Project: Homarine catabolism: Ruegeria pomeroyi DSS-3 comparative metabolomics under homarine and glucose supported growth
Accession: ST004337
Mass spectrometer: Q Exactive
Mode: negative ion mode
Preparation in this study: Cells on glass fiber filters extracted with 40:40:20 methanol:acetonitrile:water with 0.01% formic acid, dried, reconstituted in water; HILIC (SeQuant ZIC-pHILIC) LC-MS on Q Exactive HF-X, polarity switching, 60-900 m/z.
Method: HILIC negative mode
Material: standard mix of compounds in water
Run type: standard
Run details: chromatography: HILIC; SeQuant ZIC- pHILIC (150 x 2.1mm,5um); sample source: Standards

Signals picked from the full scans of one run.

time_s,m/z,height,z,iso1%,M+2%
8,159.8930,6.5e5,-,-,-
8,156.8940,6.1e5,-,-,-
9,88.0028,5.1e5,-,-,-
20,106.0399,8.9e6,1,6,-
20,82.0398,7.5e5,-,-,-
22,61.9871,2.1e6,-,-,-
42,61.9871,2.3e6,-,-,-
48,83.0238,1.4e6,1,4,-
53,61.9871,2.2e6,-,-,-
60,83.0238,1.4e6,-,-,-
61,61.9871,2.2e6,-,-,-
66,61.9871,2.2e6,-,-,-
73,83.0239,1.0e6,-,-,-
75,61.9871,2.2e6,-,-,-
75,298.9430,1.1e6,1,4,3
79,413.0768,6.2e5,1,20,13
83,333.1920,5.0e5,1,18,-
87,157.1225,1.2e6,1,11,-
87,261.1343,9.4e5,1,18,-
90,212.0746,3.8e7,1,12,-
90,247.1185,3.0e6,1,12,-
90,143.1067,5.8e5,1,11,-
90,161.0810,5.5e5,-,-,-
91,83.0238,1.6e6,1,4,-
91,231.0871,1.1e6,1,12,-
91,92.0242,5.8e5,-,-,-
91,145.0503,4.9e5,-,-,-
92,99.0075,8.2e5,-,-,-
93,281.0522,1.8e7,1,11,9
93,149.0268,4.0e6,1,7,5
93,61.9871,2.5e6,-,-,-
98,233.1028,1.5e6,1,12,-
101,215.0920,7.4e5,1,11,-
101,217.0713,6.8e5,1,12,-
102,163.0756,2.2e6,1,11,-
103,258.1499,8.1e5,-,-,-
103,112.9844,5.3e5,-,-,-
104,171.0478,2.6e6,1,9,4
104,205.0357,1.6e6,1,7,8
104,127.0576,5.0e5,-,-,-
106,175.0968,1.3e6,1,9,-
107,81.0446,1.8e6,-,-,-
107,83.0238,1.8e6,-,-,-
107,109.0395,1.2e6,-,-,-
107,65.0133,1.1e6,-,-,-
107,82.0398,1.0e6,-,-,-
107,91.0289,9.9e5,-,-,-
107,287.0773,7.2e5,1,15,-
107,92.0242,6.7e5,-,-,-
107,68.0130,5.5e5,-,-,-
108,82.0286,4.4e5,-,-,-
109,191.0708,4.5e5,-,-,-
110,115.0753,1.5e6,1,7,-
110,76.9688,1.2e6,-,-,-
111,106.0399,1.1e7,1,5,-
111,116.9274,1.6e6,-,-,-
111,107.0351,1.6e6,-,-,-
111,132.0557,1.2e6,-,-,-
111,120.0556,8.1e5,-,-,-
111,73.0283,8.1e5,-,-,-
111,130.0400,7.0e5,-,-,-
111,145.0510,6.6e5,-,-,-
111,105.0446,5.9e5,-,-,-
111,131.0353,5.8e5,-,-,-
111,121.0509,5.8e5,-,-,-
111,133.0509,5.1e5,-,-,-
111,118.0399,4.8e5,-,-,-
111,171.0668,4.5e5,-,-,-
113,137.0234,4.3e7,1,7,1
113,93.0334,1.4e7,1,6,-
113,107.0490,3.4e6,1,8,-
114,61.9871,2.6e6,-,-,-
115,201.0764,5.6e5,-,-,-
116,145.0861,1.6e6,1,8,-
121,116.9274,1.6e6,-,-,-
122,161.0811,8.2e6,1,8,-
122,147.0112,7.6e6,1,6,5
124,217.0714,8.0e5,-,-,-
126,99.0076,3.5e7,1,5,1
127,145.0497,2.1e7,1,6,1
129,61.9871,2.8e6,-,-,-
131,101.0596,4.5e6,1,5,-
132,131.0703,3.3e7,1,6,1
132,85.0283,3.0e6,1,5,-
133,101.0232,1.8e7,1,5,1
133,91.0209,3.6e6,-,-,-
133,187.0606,1.4e6,-,-,-
134,149.0268,9.7e7,1,6,5
134,147.0653,3.3e7,1,6,-
134,121.0284,1.4e7,-,-,-
134,171.0656,1.1e6,-,-,-
134,83.0126,8.8e5,-,-,-
134,150.0263,6.7e5,-,-,-
134,115.0389,6.7e5,-,-,-
134,99.0076,3.9e7,1,4,-
134,103.0388,2.4e7,1,4,-
134,131.0339,1.9e7,1,6,-
134,117.0546,7.2e6,1,6,-
134,62.9961,4.0e6,-,-,-
134,61.9871,2.8e6,-,-,-
134,75.0075,2.0e6,-,-,-
134,189.0763,1.5e6,-,-,-
134,129.0546,1.4e6,-,-,-
134,333.1192,1.2e6,-,-,-
134,159.0654,6.8e5,-,-,-
134,61.0166,4.6e5,-,-,-
135,87.0439,3.1e6,-,-,-
135,116.9274,1.7e6,-,-,-
135,319.1398,1.4e6,-,-,-
135,134.0461,7.2e5,-,-,-
135,113.0596,6.1e5,-,-,-
135,157.0497,6.0e5,-,-,-
143,134.0462,8.8e5,-,-,-
153,115.0389,6.5e5,1,6,-
154,134.0462,6.1e5,-,-,-
157,61.9871,2.2e6,-,-,-
160,75.0075,9.8e5,-,-,-
164,109.0395,7.3e5,1,7,-
166,132.0557,6.8e5,-,-,-
166,96.9762,4.9e5,-,-,-
170,95.9789,6.7e5,-,-,-
172,61.9871,2.2e6,-,-,-
173,241.0828,9.8e5,-,-,-
176,125.0345,4.7e6,-,-,-
179,61.9871,2.2e6,-,-,-
179,96.9762,4.9e5,-,-,-
181,304.0786,4.6e5,-,-,-
182,75.0075,1.4e6,-,-,-
185,61.9871,2.1e6,-,-,-
189,98.9478,5.7e5,-,-,-
189,80.9639,4.9e5,-,-,-
190,61.9871,2.2e6,-,-,-
191,75.0075,1.4e6,-,-,-
192,116.9274,1.1e6,-,-,-
194,98.9478,5.5e5,-,-,-
200,138.0662,7.3e5,-,-,-
201,106.0399,6.0e6,1,6,-
201,83.0238,1.4e6,1,4,-
201,109.0395,7.9e5,-,-,-
201,82.0398,5.8e5,-,-,-
201,65.0133,5.5e5,-,-,-
201,132.0557,5.4e5,-,-,-
201,92.0242,4.6e5,-,-,-
202,115.0389,5.6e5,1,7,-
202,98.9478,5.6e5,-,-,-
203,75.0075,1.5e6,-,-,-
207,61.9871,2.2e6,-,-,-
207,115.0389,5.4e5,-,-,-
208,107.0351,1.4e6,1,5,-
208,121.0508,5.9e5,-,-,-
218,116.9274,1.1e6,-,-,-
222,80.9639,4.5e5,-,-,-
224,96.9762,6.1e5,-,-,-
226,250.0944,6.0e5,1,14,-
229,134.0462,5.4e6,-,-,-
233,61.9871,2.3e6,-,-,-
234,73.0283,5.9e6,1,4,-
234,116.9274,1.0e6,-,-,-
244,300.8702,4.4e5,-,-,-
246,164.1072,2.4e6,1,12,-
247,126.9039,2.9e7,-,-,-
247,188.9048,7.1e5,-,-,-
248,95.9789,9.3e5,-,-,-
250,61.9871,5.2e6,-,-,-
253,95.9789,9.2e5,-,-,-
269,106.0399,9.9e6,1,5,-
269,83.0239,2.3e6,-,-,-
269,107.0351,1.8e6,-,-,-
269,109.0395,1.3e6,-,-,-
269,132.0557,1.1e6,-,-,-
269,91.0290,1.1e6,-,-,-
269,82.0399,1.0e6,-,-,-
269,92.0242,9.1e5,-,-,-
269,65.0133,8.3e5,-,-,-
269,145.0510,7.6e5,-,-,-
269,120.0556,5.3e5,-,-,-
269,68.0130,5.0e5,-,-,-
269,82.0286,4.9e5,-,-,-
269,105.0446,4.7e5,-,-,-
269,136.0506,4.6e5,-,-,-
269,133.0509,4.5e5,-,-,-
269,163.0617,4.3e5,-,-,-
271,154.9465,7.7e5,-,-,-
272,172.9572,2.1e6,-,-,-
273,75.0075,1.9e6,-,-,-
273,194.9053,7.8e5,-,-,-
274,135.0302,4.0e6,-,-,-
276,106.0399,6.1e6,-,-,-
281,83.0126,1.3e6,-,-,-
282,81.0446,1.7e6,-,-,-
282,73.0283,1.4e6,-,-,-
283,76.9688,2.2e6,-,-,-
283,83.0126,1.7e6,-,-,-
288,76.9688,2.7e6,-,-,-
288,87.0439,9.3e5,-,-,-
289,65.0133,4.9e5,-,-,-
290,83.0126,1.7e6,-,-,-
293,98.9479,6.9e5,-,-,-
294,62.9961,3.6e6,-,-,-
295,61.9871,3.0e6,-,-,-
297,73.0283,2.5e6,-,-,-
298,83.0126,2.1e6,-,-,-
299,100.9696,8.6e5,-,-,-
300,101.0774,5.3e5,-,-,-
301,106.0398,1.0e7,1,6,-
301,83.0239,3.0e6,-,-,-
301,107.0351,1.9e6,-,-,-
301,75.0075,1.8e6,-,-,-
301,109.0396,1.4e6,-,-,-
301,132.0557,1.1e6,-,-,-
301,65.0133,9.8e5,-,-,-
301,82.0399,9.3e5,-,-,-
301,68.0130,8.2e5,-,-,-
301,145.0510,8.2e5,-,-,-
301,82.0286,7.8e5,-,-,-
301,105.0446,5.3e5,-,-,-
301,133.0508,4.6e5,-,-,-
301,171.0669,4.5e5,-,-,-
302,91.0290,1.1e6,-,-,-
302,120.0556,5.4e5,-,-,-
304,61.9871,3.5e6,-,-,-
308,134.0462,1.2e7,1,6,-
309,61.9871,3.3e6,-,-,-
309,237.1242,5.2e5,-,-,-
309,100.0393,5.2e5,-,-,-
312,83.0126,2.5e6,-,-,-
313,103.0274,3.5e6,-,-,-
313,61.9871,3.3e6,-,-,-
313,73.0283,2.5e6,-,-,-
313,100.9698,1.2e6,-,-,-
314,101.0774,6.7e5,-,-,-
317,101.0232,4.7e8,1,5,-
317,62.9961,3.7e6,-,-,-
317,96.9762,7.7e5,-,-,-
317,98.9479,7.0e5,-,-,-
318,61.9871,3.5e6,-,-,-
319,106.0398,7.2e6,-,-,-
319,65.0133,5.4e5,-,-,-
319,83.0126,2.5e6,-,-,-
319,83.0239,2.0e6,-,-,-
319,81.0446,1.7e6,-,-,-
319,107.0350,1.4e6,-,-,-
319,109.0396,9.1e5,-,-,-
319,91.0289,8.8e5,-,-,-
319,82.0398,7.4e5,-,-,-
319,101.0420,5.7e5,-,-,-
319,120.0556,5.1e5,-,-,-
320,80.9640,5.7e5,-,-,-
321,117.0182,7.5e5,-,-,-
323,166.0535,1.3e6,-,-,-
324,95.9790,1.1e6,-,-,-
324,101.0042,6.0e5,-,-,-
326,101.0758,6.9e5,-,-,-
329,106.0398,8.0e6,-,-,-
329,107.0351,1.5e6,-,-,-
329,132.0557,9.5e5,-,-,-
329,145.0510,6.3e5,-,-,-
329,121.0508,5.2e5,-,-,-
329,130.0401,5.0e5,-,-,-
331,112.0504,3.5e6,-,-,-
331,73.0283,1.8e6,-,-,-
334,61.9871,3.4e6,-,-,-
335,75.0075,1.8e6,-,-,-
339,130.0400,5.2e5,-,-,-
340,107.0432,5.4e5,-,-,-
341,73.0283,1.3e6,-,-,-
345,83.0239,1.9e6,-,-,-
345,81.0446,1.5e6,-,-,-
345,110.0348,4.3e5,-,-,-
348,106.0398,1.2e7,-,-,-
348,107.0351,1.8e6,-,-,-
348,132.0557,1.1e6,-,-,-
348,91.0289,1.1e6,-,-,-
348,65.0133,9.8e5,-,-,-
348,82.0398,8.8e5,-,-,-
348,92.0242,8.8e5,-,-,-
348,145.0510,7.2e5,-,-,-
348,120.0556,6.9e5,-,-,-
348,105.0446,5.2e5,-,-,-
348,68.0130,5.0e5,-,-,-
350,73.0283,1.2e6,-,-,-
354,61.9871,2.7e6,-,-,-
361,95.9790,9.8e5,-,-,-
362,61.9871,2.4e6,-,-,-
368,81.0446,1.7e6,-,-,-
373,75.0075,1.7e6,-,-,-
375,155.0089,9.7e6,-,-,-
375,111.0188,6.4e6,1,5,-
376,172.0066,1.2e7,-,-,-
376,174.0024,5.4e5,-,-,-
377,83.0238,1.8e6,-,-,-
379,173.0099,8.2e5,-,-,-
383,145.0510,5.1e5,-,-,-
392,65.0133,6.2e5,-,-,-
396,146.0714,4.8e5,-,-,-
398,103.0388,6.2e7,1,5,1
399,128.0342,5.0e6,1,6,4
399,85.0283,3.1e6,1,6,-
399,61.9871,2.5e6,-,-,-
399,75.0075,1.4e6,-,-,-
401,83.0238,1.1e6,-,-,-
401,65.0133,4.4e5,-,-,-
406,61.9871,2.5e6,-,-,-
410,116.9274,7.1e5,-,-,-
411,83.0238,7.2e5,-,-,-
413,146.0449,2.1e6,1,6,-
413,75.0075,1.3e6,-,-,-
413,80.9639,6.5e5,-,-,-
418,78.9176,4.9e5,-,-,-
419,148.0428,1.1e6,1,13,-
421,109.0395,6.1e5,-,-,-
427,252.8840,7.2e5,-,-,-
428,78.9176,3.5e6,-,-,-
429,80.9156,4.2e6,-,-,-
430,107.0351,8.0e5,-,-,-
430,254.8819,7.7e5,-,-,-
431,83.0238,1.2e6,1,4,-
431,65.0133,4.6e5,-,-,-
432,89.0232,7.5e5,-,-,-
434,61.9871,2.0e6,-,-,-
437,130.0863,2.1e6,1,7,-
437,122.9746,1.1e6,-,-,-
437,96.9589,5.2e5,-,-,-
438,182.0485,2.3e6,1,6,5
438,244.0495,7.7e5,1,7,-
439,95.9510,8.2e5,-,-,-
442,116.9274,7.1e5,-,-,-
442,96.9762,6.1e5,-,-,-
447,61.9871,2.4e6,-,-,-
451,75.0075,1.1e6,-,-,-
451,116.9274,9.4e5,-,-,-
452,137.0346,5.9e6,1,7,-
452,61.9871,2.4e6,-,-,-
453,93.0446,3.8e6,1,6,-
465,267.0735,4.8e6,1,11,-
466,135.0302,6.4e5,-,-,-
471,61.9871,2.1e6,-,-,-
471,80.9639,4.4e5,-,-,-
476,96.9762,7.1e5,-,-,-
479,233.1027,7.3e5,1,12,-
480,289.0929,4.4e5,1,19,-
483,61.9871,2.1e6,-,-,-
483,103.0388,1.3e6,-,-,-
483,146.0714,1.3e6,-,-,-
483,107.0351,1.2e6,1,5,-
483,190.0616,1.1e6,-,-,-
483,132.0557,7.3e5,-,-,-
483,82.0398,6.1e5,-,-,-
483,121.0508,4.5e5,-,-,-
488,75.0075,1.0e6,-,-,-
490,208.9341,1.8e6,-,-,-
491,286.9119,8.3e5,-,-,-
491,210.9311,8.1e5,-,-,-
494,146.0813,1.1e6,1,8,-
497,61.9871,2.0e6,-,-,-
498,116.0705,1.1e6,1,6,-
499,80.9639,4.4e5,-,-,-
502,116.9273,8.4e5,-,-,-
508,61.9871,2.2e6,-,-,-
508,75.0075,1.0e6,-,-,-
508,102.0548,4.8e5,1,8,-
508,116.9274,9.9e5,-,-,-
511,194.9052,1.2e6,-,-,-
511,116.9273,1.0e6,-,-,-
511,310.9021,5.2e5,-,-,-
515,232.9244,1.1e6,-,-,-
526,61.9871,2.2e6,-,-,-
528,180.0659,2.3e6,1,9,-
529,61.9871,2.3e6,-,-,-
529,96.9762,8.3e5,-,-,-
530,338.0039,6.5e5,1,13,11
532,80.9639,4.6e5,-,-,-
533,164.0378,1.7e6,1,7,-
533,116.9273,8.6e5,-,-,-
534,219.0869,3.0e6,1,10,-
535,109.0390,1.1e6,-,-,-
535,71.0126,8.6e5,-,-,-
537,128.0706,9.1e5,-,-,-
542,61.9871,3.0e6,-,-,-
542,107.0351,1.4e6,-,-,-
542,132.0557,8.1e5,-,-,-
542,121.0508,7.2e5,-,-,-
542,145.0510,4.6e5,-,-,-
542,146.0713,4.4e5,-,-,-
543,117.0181,5.9e5,-,-,-
546,96.9762,7.9e5,-,-,-
546,116.9274,7.7e5,-,-,-
550,187.1081,5.0e6,1,9,-
551,361.0741,4.6e5,1,18,-
552,61.9871,2.3e6,-,-,-
552,107.0351,1.1e6,-,-,-
552,83.0238,1.0e6,-,-,-
552,91.0289,4.6e5,-,-,-
559,114.0549,7.7e5,-,-,-
560,117.0182,4.3e6,1,5,1
560,103.0388,1.4e7,1,4,-
560,203.0555,2.8e6,1,8,2
560,85.0283,1.4e6,1,5,-
560,73.0283,6.1e5,-,-,-
560,377.0213,5.8e5,1,19,-
